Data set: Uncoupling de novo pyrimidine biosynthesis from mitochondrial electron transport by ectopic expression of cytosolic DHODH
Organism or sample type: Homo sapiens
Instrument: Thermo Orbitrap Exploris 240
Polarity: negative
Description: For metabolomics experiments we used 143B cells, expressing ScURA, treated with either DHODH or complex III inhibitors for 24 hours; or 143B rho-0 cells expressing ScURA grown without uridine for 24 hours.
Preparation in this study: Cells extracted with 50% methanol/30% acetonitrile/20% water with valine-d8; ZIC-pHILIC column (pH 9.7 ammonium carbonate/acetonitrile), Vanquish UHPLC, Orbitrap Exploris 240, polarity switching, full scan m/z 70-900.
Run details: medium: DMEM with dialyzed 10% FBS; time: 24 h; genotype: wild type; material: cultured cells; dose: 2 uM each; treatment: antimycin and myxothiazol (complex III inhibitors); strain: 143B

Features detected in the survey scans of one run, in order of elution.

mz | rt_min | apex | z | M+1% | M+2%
281.161 | 9.54 | 1.3e5 | - | - | -
361.028 | 9.55 | 5.7e5 | - | - | -
118.952 | 9.55 | 2.0e5 | - | - | -
440.132 | 9.57 | 3.0e5 | - | - | -
236.903 | 9.57 | 1.5e5 | - | - | -
380.015 | 9.59 | 5.7e5 | - | - | -
282.963 | 9.59 | 5.1e5 | - | - | -
168.981 | 9.59 | 2.2e5 | - | - | -
102.020 | 9.59 | 1.4e5 | - | - | -
370.978 | 9.60 | 4.0e5 | - | - | -
60.981 | 9.60 | 2.1e5 | - | - | -
68.996 | 9.60 | 2.0e5 | - | - | -
60.980 | 9.60 | 1.8e5 | - | - | -
61.018 | 9.60 | 1.2e5 | - | - | -
60.986 | 9.62 | 6.1e5 | - | - | -
282.953 | 9.62 | 4.4e5 | - | - | -
284.911 | 9.62 | 2.6e5 | - | - | -
157.087 | 9.62 | 2.6e5 | - | - | -
308.058 | 9.63 | 2.9e5 | - | - | -
338.066 | 9.63 | 1.7e5 | - | - | -
294.916 | 9.63 | 1.4e5 | - | - | -
765.041 | 9.65 | 3.2e5 | - | - | -
199.134 | 9.65 | 2.1e5 | - | - | -
767.036 | 9.65 | 1.5e5 | - | - | -
105.056 | 9.65 | 1.0e5 | - | - | -
667.064 | 9.67 | 1.5e6 | 1 | 26 | 55
333.028 | 9.67 | 5.4e5 | - | - | -
213.150 | 9.67 | 1.9e5 | - | - | -
671.056 | 9.67 | 1.5e5 | - | - | -
611.144 | 9.68 | 1.8e6 | 1 | 19 | -
289.068 | 9.68 | 1.6e5 | - | - | -
273.003 | 9.70 | 6.3e5 | - | - | -
305.069 | 9.70 | 4.3e5 | - | - | -
670.062 | 9.71 | 2.5e5 | - | - | -
633.126 | 9.71 | 1.8e5 | - | - | -
434.864 | 9.73 | 2.2e5 | - | - | -
293.176 | 9.73 | 1.7e5 | - | - | -
216.928 | 9.74 | 6.8e5 | - | - | -
198.918 | 9.74 | 3.4e5 | - | - | -
269.249 | 9.74 | 1.9e5 | - | - | -
238.910 | 9.76 | 3.1e5 | - | - | -
336.887 | 9.76 | 2.4e5 | - | - | -
194.906 | 9.76 | 2.4e5 | - | - | -
96.971 | 9.76 | 2.1e5 | - | - | -
588.075 | 9.79 | 4.2e5 | - | - | -
61.000 | 9.81 | 6.9e5 | - | - | -
174.947 | 9.81 | 2.8e5 | - | - | -
90.971 | 9.81 | 1.8e5 | - | - | -
165.041 | 9.81 | 1.4e5 | - | - | -
261.073 | 9.82 | 4.9e5 | - | - | -
185.118 | 9.82 | 2.9e5 | - | - | -
131.071 | 9.82 | 1.9e5 | - | - | -
246.062 | 9.84 | 3.0e5 | - | - | -
247.057 | 9.87 | 8.3e5 | - | - | -
88.988 | 9.87 | 3.9e5 | - | - | -
237.134 | 9.87 | 1.7e5 | - | - | -
138.971 | 9.88 | 5.8e5 | - | - | -
229.047 | 9.88 | 2.5e5 | - | - | -
282.953 | 9.88 | 2.1e5 | - | - | -
166.975 | 9.90 | 9.9e5 | - | - | -
194.937 | 9.90 | 8.6e5 | - | - | -
266.900 | 9.90 | 3.0e5 | - | - | -
216.919 | 9.92 | 5.3e5 | - | - | -
180.981 | 9.92 | 4.1e5 | - | - | -
275.017 | 9.93 | 1.3e6 | - | - | -
60.986 | 9.93 | 6.8e5 | - | - | -
128.997 | 9.93 | 2.3e5 | - | - | -
196.885 | 9.95 | 5.2e5 | - | - | -
174.937 | 9.95 | 2.4e5 | - | - | -
60.976 | 9.95 | 1.2e5 | - | - | -
176.926 | 9.96 | 5.3e5 | - | - | -
336.868 | 9.96 | 1.6e5 | - | - | -
482.961 | 9.98 | 1.7e6 | 1 | 12 | -
372.984 | 9.98 | 1.2e6 | - | - | -
60.991 | 9.98 | 7.5e5 | - | - | -
272.924 | 9.98 | 5.4e5 | - | - | -
161.045 | 9.98 | 3.0e5 | - | - | -
504.930 | 9.98 | 2.2e5 | - | - | -
196.923 | 9.99 | 1.3e6 | - | - | -
98.956 | 9.99 | 5.6e5 | - | - | -
196.932 | 9.99 | 3.2e5 | - | - | -
195.927 | 9.99 | 2.5e5 | - | - | -
216.909 | 10.01 | 2.0e6 | - | - | -
336.859 | 10.01 | 4.7e5 | - | - | -
118.942 | 10.01 | 4.0e5 | - | - | -
85.030 | 10.03 | 3.8e5 | - | - | -
218.905 | 10.03 | 2.6e5 | - | - | -
184.961 | 10.03 | 2.5e5 | - | - | -
288.987 | 10.04 | 8.1e5 | - | - | -
226.862 | 10.04 | 6.1e5 | - | - | -
539.984 | 10.04 | 3.5e5 | - | - | -
162.982 | 10.04 | 2.4e5 | - | - | -
87.045 | 10.04 | 1.6e5 | - | - | -
111.009 | 10.06 | 1.6e6 | - | - | -
226.864 | 10.06 | 5.8e5 | - | - | -
173.009 | 10.07 | 1.8e6 | 1 | 13 | -
98.967 | 10.07 | 9.4e5 | - | - | -
60.987 | 10.07 | 6.4e5 | - | - | -
202.950 | 10.07 | 2.5e5 | - | - | -
241.217 | 10.07 | 2.2e5 | - | - | -
442.017 | 10.09 | 7.6e5 | - | - | -
129.019 | 10.09 | 7.3e5 | - | - | -
297.244 | 10.09 | 2.4e5 | - | - | -
213.150 | 10.10 | 2.4e5 | - | - | -
118.051 | 10.10 | 2.1e5 | - | - | -
157.123 | 10.12 | 2.3e5 | - | - | -
338.988 | 10.15 | 1.7e6 | - | - | -
505.988 | 10.15 | 3.2e5 | - | - | -
117.019 | 10.17 | 6.4e5 | - | - | -
90.971 | 10.17 | 2.6e5 | - | - | -
118.952 | 10.17 | 2.0e5 | - | - | -
196.895 | 10.18 | 2.1e6 | - | - | -
604.070 | 10.18 | 7.7e5 | - | - | -
87.009 | 10.18 | 5.6e5 | - | - | -
481.977 | 10.24 | 4.1e5 | - | - | -
402.046 | 10.26 | 1.8e6 | 1 | 17 | -
424.037 | 10.28 | 6.4e5 | - | - | -
368.999 | 10.29 | 3.4e5 | - | - | -
348.042 | 10.29 | 2.6e5 | - | - | -
71.014 | 10.29 | 2.2e5 | - | - | -
143.071 | 10.29 | 2.1e5 | - | - | -
185.155 | 10.29 | 2.1e5 | - | - | -
134.047 | 10.29 | 2.0e5 | - | - | -
286.068 | 10.31 | 2.0e6 | - | - | -
480.042 | 10.31 | 5.5e5 | - | - | -
609.165 | 10.32 | 7.7e5 | - | - | -
131.035 | 10.32 | 1.4e5 | - | - | -
522.014 | 10.34 | 3.2e5 | - | - | -
707.141 | 10.34 | 2.4e5 | - | - | -
305.076 | 10.34 | 1.9e5 | - | - | -
404.003 | 10.35 | 1.2e6 | 1 | 16 | -
326.061 | 10.35 | 9.0e5 | - | - | -
80.965 | 10.35 | 5.8e5 | - | - | -
84.009 | 10.35 | 3.8e5 | - | - | -
631.147 | 10.35 | 3.5e5 | - | - | -
287.071 | 10.35 | 2.6e5 | - | - | -
161.046 | 10.35 | 1.6e5 | - | - | -
237.134 | 10.35 | 1.5e5 | - | - | -
185.118 | 10.37 | 2.5e5 | - | - | -
162.982 | 10.37 | 1.6e5 | - | - | -
100.040 | 10.37 | 1.3e5 | - | - | -
432.970 | 10.39 | 3.5e5 | - | - | -
422.087 | 10.39 | 2.4e5 | - | - | -
399.009 | 10.40 | 2.0e5 | - | - | -
153.067 | 10.40 | 1.3e5 | - | - | -
100.986 | 10.42 | 2.1e5 | - | - | -
103.999 | 10.42 | 1.8e5 | - | - | -
113.024 | 10.42 | 1.7e5 | - | - | -
297.244 | 10.43 | 2.9e5 | - | - | -
216.928 | 10.45 | 4.2e5 | - | - | -
195.906 | 10.45 | 2.5e5 | - | - | -
293.176 | 10.45 | 1.5e5 | - | - | -
156.946 | 10.46 | 2.3e5 | - | - | -
118.952 | 10.46 | 1.8e5 | - | - | -
116.929 | 10.48 | 1.8e6 | - | - | -
134.895 | 10.48 | 4.6e5 | - | - | -
131.083 | 10.49 | 2.3e5 | - | - | -
154.062 | 10.51 | 4.2e5 | - | - | -
198.918 | 10.51 | 1.9e5 | - | - | -
224.916 | 10.51 | 1.6e5 | - | - | -
251.041 | 10.54 | 1.8e5 | - | - | -
306.077 | 10.56 | 2.3e5 | - | - | -
194.906 | 10.57 | 1.1e6 | - | - | -
131.035 | 10.57 | 2.2e5 | - | - | -
156.946 | 10.57 | 1.8e5 | - | - | -
161.046 | 10.57 | 1.5e5 | - | - | -
60.990 | 10.60 | 8.0e5 | - | - | -
64.337 | 10.60 | 3.6e5 | - | - | -
581.911 | 10.60 | 1.4e5 | - | - | -
157.123 | 10.60 | 1.4e5 | - | - | -
601.009 | 10.62 | 4.2e5 | - | - | -
619.960 | 10.62 | 3.1e5 | - | - | -
82.030 | 10.62 | 2.7e5 | - | - | -
185.082 | 10.62 | 1.3e5 | - | - | -
565.947 | 10.63 | 2.1e5 | - | - | -
199.134 | 10.63 | 1.4e5 | - | - | -
543.952 | 10.65 | 1.1e6 | 1 | 30 | -
641.928 | 10.65 | 2.1e5 | - | - | -
115.076 | 10.65 | 1.4e5 | - | - | -
543.965 | 10.67 | 1.1e6 | - | - | -
60.009 | 10.67 | 5.5e5 | - | - | -
577.903 | 10.67 | 4.5e5 | 1 | 42 | -
271.473 | 10.67 | 3.7e5 | - | - | -
565.934 | 10.67 | 2.2e5 | - | - | -
216.854 | 10.70 | 1.2e6 | - | - | -
197.895 | 10.70 | 1.1e6 | - | - | -
194.946 | 10.70 | 1.1e6 | - | - | -
178.884 | 10.70 | 1.1e6 | - | - | -
78.959 | 10.70 | 8.6e5 | - | - | -
176.936 | 10.70 | 7.7e5 | - | - | -
61.000 | 10.70 | 6.1e5 | - | - | -
274.872 | 10.70 | 4.1e5 | - | - | -
117.929 | 10.70 | 3.6e5 | - | - | -
61.004 | 10.70 | 2.4e5 | - | - | -
102.056 | 10.70 | 2.3e5 | - | - | -
293.176 | 10.70 | 1.6e5 | - | - | -
118.952 | 10.70 | 1.4e5 | - | - | -
641.942 | 10.71 | 4.4e5 | - | - | -
136.962 | 10.71 | 1.6e5 | - | - | -
174.957 | 10.73 | 1.8e6 | - | - | -
559.930 | 10.73 | 3.3e5 | - | - | -
442.016 | 10.73 | 3.1e5 | - | - | -
162.982 | 10.76 | 2.3e5 | - | - | -
226.865 | 10.77 | 4.6e5 | - | - | -
227.992 | 10.77 | 3.7e5 | - | - | -
87.045 | 10.79 | 1.9e5 | - | - | -
281.249 | 10.81 | 2.3e5 | - | - | -
60.987 | 10.84 | 5.9e5 | - | - | -
100.986 | 10.84 | 2.5e5 | - | - | -
269.249 | 10.85 | 1.8e5 | - | - | -
199.000 | 10.85 | 1.5e5 | - | - | -
194.906 | 10.87 | 1.3e6 | - | - | -
153.067 | 10.87 | 2.2e5 | - | - | -
195.906 | 10.87 | 2.1e5 | - | - | -
131.035 | 10.87 | 1.5e5 | - | - | -
166.054 | 10.90 | 5.7e5 | - | - | -
297.244 | 10.90 | 3.1e5 | - | - | -
165.041 | 10.90 | 1.5e5 | - | - | -
101.061 | 10.93 | 1.4e6 | - | - | -
184.961 | 10.93 | 2.4e5 | - | - | -
274.882 | 10.93 | 1.8e5 | - | - | -
176.936 | 10.93 | 1.5e5 | - | - | -
156.946 | 10.95 | 2.9e5 | - | - | -
185.118 | 10.96 | 2.5e5 | - | - | -
89.043 | 10.96 | 1.9e5 | - | - | -
241.217 | 10.98 | 1.9e5 | - | - | -
134.047 | 10.98 | 1.6e5 | - | - | -
87.045 | 10.98 | 1.5e5 | - | - | -
196.895 | 10.99 | 1.1e6 | - | - | -
61.002 | 11.01 | 3.2e5 | - | - | -
61.004 | 11.01 | 1.9e5 | - | - | -
100.040 | 11.05 | 1.2e5 | - | - | -
182.964 | 11.07 | 5.3e5 | - | - | -
163.062 | 11.07 | 2.9e5 | - | - | -
237.134 | 11.07 | 1.2e5 | - | - | -
229.988 | 11.10 | 2.7e5 | - | - | -
236.931 | 11.10 | 2.2e5 | - | - | -
61.005 | 11.15 | 2.6e5 | - | - | -
71.014 | 11.15 | 2.3e5 | - | - | -
134.047 | 11.15 | 1.4e5 | - | - | -
316.897 | 11.18 | 3.0e5 | - | - | -
102.056 | 11.18 | 1.5e5 | - | - | -
61.988 | 11.19 | 2.2e6 | - | - | -
75.009 | 11.19 | 6.4e5 | - | - | -
302.052 | 11.21 | 1.5e6 | - | - | -
294.916 | 11.21 | 5.6e5 | - | - | -
265.057 | 11.23 | 2.6e5 | - | - | -
229.988 | 11.23 | 1.7e5 | - | - | -
157.123 | 11.23 | 1.7e5 | - | - | -
241.217 | 11.24 | 2.7e5 | - | - | -
240.051 | 11.24 | 1.5e5 | - | - | -
145.098 | 11.26 | 1.0e6 | - | - | -
154.062 | 11.26 | 6.5e5 | - | - | -
237.124 | 11.26 | 5.4e5 | - | - | -
496.026 | 11.26 | 2.4e5 | - | - | -
161.046 | 11.26 | 1.2e5 | - | - | -
239.140 | 11.27 | 3.3e5 | - | - | -
128.997 | 11.27 | 2.3e5 | - | - | -
185.091 | 11.29 | 2.2e5 | - | - | -
343.043 | 11.30 | 7.1e5 | - | - | -
392.892 | 11.30 | 2.1e5 | - | - | -
165.041 | 11.30 | 1.6e5 | - | - | -
134.047 | 11.30 | 1.6e5 | - | - | -
306.076 | 11.32 | 2.8e5 | - | - | -
252.934 | 11.32 | 2.0e5 | - | - | -
192.023 | 11.33 | 2.6e5 | - | - | -
394.872 | 11.33 | 1.8e5 | - | - | -
343.031 | 11.35 | 3.0e5 | - | - | -
60.991 | 11.37 | 7.7e5 | - | - | -
82.030 | 11.37 | 2.8e5 | - | - | -
359.008 | 11.37 | 1.4e5 | - | - | -
365.025 | 11.38 | 3.2e5 | - | - | -
470.879 | 11.40 | 3.6e5 | - | - | -
100.986 | 11.43 | 1.9e5 | - | - | -
87.045 | 11.44 | 1.8e5 | - | - | -
60.999 | 11.46 | 5.5e5 | - | - | -
143.071 | 11.46 | 2.3e5 | - | - | -
128.997 | 11.46 | 1.5e5 | - | - | -
210.992 | 11.49 | 1.8e5 | - | - | -
194.906 | 11.51 | 1.3e6 | - | - | -
216.854 | 11.51 | 4.9e5 | - | - | -
195.906 | 11.51 | 2.7e5 | - | - | -
296.864 | 11.51 | 2.1e5 | - | - | -
196.895 | 11.52 | 1.3e6 | - | - | -
117.929 | 11.52 | 3.7e5 | - | - | -
217.854 | 11.52 | 1.9e5 | - | - | -
256.871 | 11.52 | 1.7e5 | - | - | -
237.134 | 11.55 | 2.0e5 | - | - | -
296.820 | 11.57 | 2.2e5 | - | - | -
175.960 | 11.57 | 1.3e5 | - | - | -
134.895 | 11.59 | 4.6e5 | - | - | -
85.030 | 11.59 | 2.6e5 | - | - | -
197.895 | 11.59 | 2.1e5 | - | - | -
98.967 | 11.60 | 6.6e5 | - | - | -
60.987 | 11.60 | 4.7e5 | - | - | -
492.861 | 11.62 | 2.6e5 | - | - | -
416.866 | 11.65 | 2.1e5 | - | - | -
548.854 | 11.65 | 1.7e5 | - | - | -
157.123 | 11.66 | 1.9e5 | - | - | -
272.887 | 11.68 | 2.2e5 | - | - | -
505.978 | 11.68 | 1.2e5 | - | - | -
227.992 | 11.69 | 2.4e5 | - | - | -
176.961 | 11.69 | 2.3e5 | - | - | -
196.976 | 11.71 | 2.0e6 | - | - | -
185.112 | 11.74 | 1.7e5 | - | - | -
100.986 | 11.74 | 1.5e5 | - | - | -
199.134 | 11.76 | 1.7e5 | - | - | -
61.001 | 11.77 | 5.5e5 | - | - | -
112.937 | 11.79 | 1.4e6 | - | - | -
185.118 | 11.80 | 2.1e5 | - | - | -
179.883 | 11.80 | 2.0e5 | - | - | -
281.160 | 11.80 | 1.7e5 | - | - | -
255.237 | 11.83 | 2.1e5 | - | - | -
218.921 | 11.83 | 1.5e5 | - | - | -
100.986 | 11.83 | 1.4e5 | - | - | -
61.000 | 11.85 | 7.1e5 | - | - | -
226.863 | 11.87 | 5.1e5 | - | - | -
257.240 | 11.87 | 2.7e5 | - | - | -
60.987 | 11.90 | 5.8e5 | - | - | -
374.878 | 11.90 | 1.6e5 | - | - | -
746.813 | 11.93 | 2.3e5 | - | - | -
350.913 | 11.94 | 1.8e5 | - | - | -
86.025 | 11.94 | 1.3e5 | - | - | -
205.160 | 11.96 | 1.9e5 | - | - | -
111.009 | 11.96 | 1.7e5 | - | - | -
195.906 | 11.98 | 3.4e5 | - | - | -
117.929 | 11.98 | 2.4e5 | - | - | -
196.895 | 12.01 | 1.0e6 | - | - | -
60.009 | 12.01 | 6.8e5 | - | - | -
61.000 | 12.02 | 5.8e5 | - | - | -
374.878 | 12.04 | 1.9e5 | - | - | -
241.217 | 12.05 | 3.0e5 | - | - | -
184.961 | 12.05 | 2.5e5 | - | - | -
60.986 | 12.07 | 6.6e5 | - | - | -
272.887 | 12.07 | 3.1e5 | - | - | -
162.982 | 12.08 | 1.5e5 | - | - | -
252.934 | 12.08 | 1.4e5 | - | - | -
272.934 | 12.10 | 5.9e5 | - | - | -
163.062 | 12.10 | 3.4e5 | - | - | -
196.939 | 12.12 | 1.8e6 | - | - | -
234.923 | 12.12 | 4.2e5 | - | - | -
82.030 | 12.12 | 2.8e5 | - | - | -
668.825 | 12.12 | 1.6e5 | - | - | -
61.005 | 12.13 | 1.8e5 | - | - | -
100.986 | 12.13 | 1.7e5 | - | - | -
213.150 | 12.13 | 1.6e5 | - | - | -
60.987 | 12.15 | 6.2e5 | - | - | -
199.170 | 12.15 | 4.7e5 | - | - | -
351.923 | 12.15 | 2.6e5 | - | - | -
564.831 | 12.15 | 2.2e5 | - | - | -
350.913 | 12.16 | 2.2e5 | - | - | -
85.030 | 12.16 | 2.0e5 | - | - | -
88.040 | 12.16 | 1.7e5 | - | - | -
344.319 | 12.18 | 3.2e5 | - | - | -
248.887 | 12.18 | 1.9e5 | - | - | -
86.975 | 12.19 | 5.1e5 | - | - | -
237.134 | 12.19 | 2.2e5 | - | - | -
416.866 | 12.19 | 2.0e5 | - | - | -
297.243 | 12.22 | 2.8e5 | - | - | -
276.880 | 12.22 | 1.6e5 | - | - | -
234.936 | 12.24 | 1.7e5 | - | - | -
131.071 | 12.24 | 1.6e5 | - | - | -
61.000 | 12.26 | 4.9e5 | - | - | -
89.024 | 12.27 | 9.5e5 | - | - | -
90.971 | 12.29 | 2.4e5 | - | - | -
157.123 | 12.30 | 2.3e5 | - | - | -
82.030 | 12.30 | 1.6e5 | - | - | -
96.960 | 12.33 | 2.4e5 | - | - | -
194.906 | 12.35 | 1.5e6 | - | - | -
196.895 | 12.35 | 1.1e6 | - | - | -
293.176 | 12.35 | 1.4e5 | - | - | -
112.986 | 12.38 | 6.6e5 | - | - | -
352.924 | 12.38 | 3.8e5 | - | - | -
271.228 | 12.41 | 1.3e5 | - | - | -
61.000 | 12.46 | 5.6e5 | - | - | -
646.844 | 12.46 | 1.8e5 | - | - | -
592.830 | 12.46 | 1.8e5 | - | - | -
101.061 | 12.49 | 1.7e6 | - | - | -
90.971 | 12.49 | 2.6e5 | - | - | -
128.997 | 12.52 | 1.2e5 | - | - | -
275.882 | 12.54 | 5.7e5 | - | - | -
103.999 | 12.55 | 1.0e5 | - | - | -
350.913 | 12.57 | 2.1e5 | - | - | -
82.030 | 12.57 | 1.8e5 | - | - | -
156.946 | 12.59 | 1.8e6 | - | - | -
131.035 | 12.59 | 1.6e5 | - | - | -
96.960 | 12.60 | 2.5e5 | - | - | -
410.849 | 12.60 | 1.8e5 | - | - | -
407.838 | 12.60 | 1.4e5 | - | - | -
230.914 | 12.62 | 3.7e5 | - | - | -
212.913 | 12.62 | 1.4e5 | - | - | -
170.997 | 12.63 | 2.0e5 | - | - | -
165.041 | 12.65 | 1.6e5 | - | - | -
226.864 | 12.66 | 4.3e5 | - | - | -
394.871 | 12.66 | 3.1e5 | - | - | -
255.237 | 12.66 | 2.2e5 | - | - | -
199.134 | 12.66 | 1.5e5 | - | - | -
116.929 | 12.68 | 8.9e5 | - | - | -
216.934 | 12.68 | 1.4e5 | - | - | -
746.813 | 12.71 | 3.3e5 | - | - | -
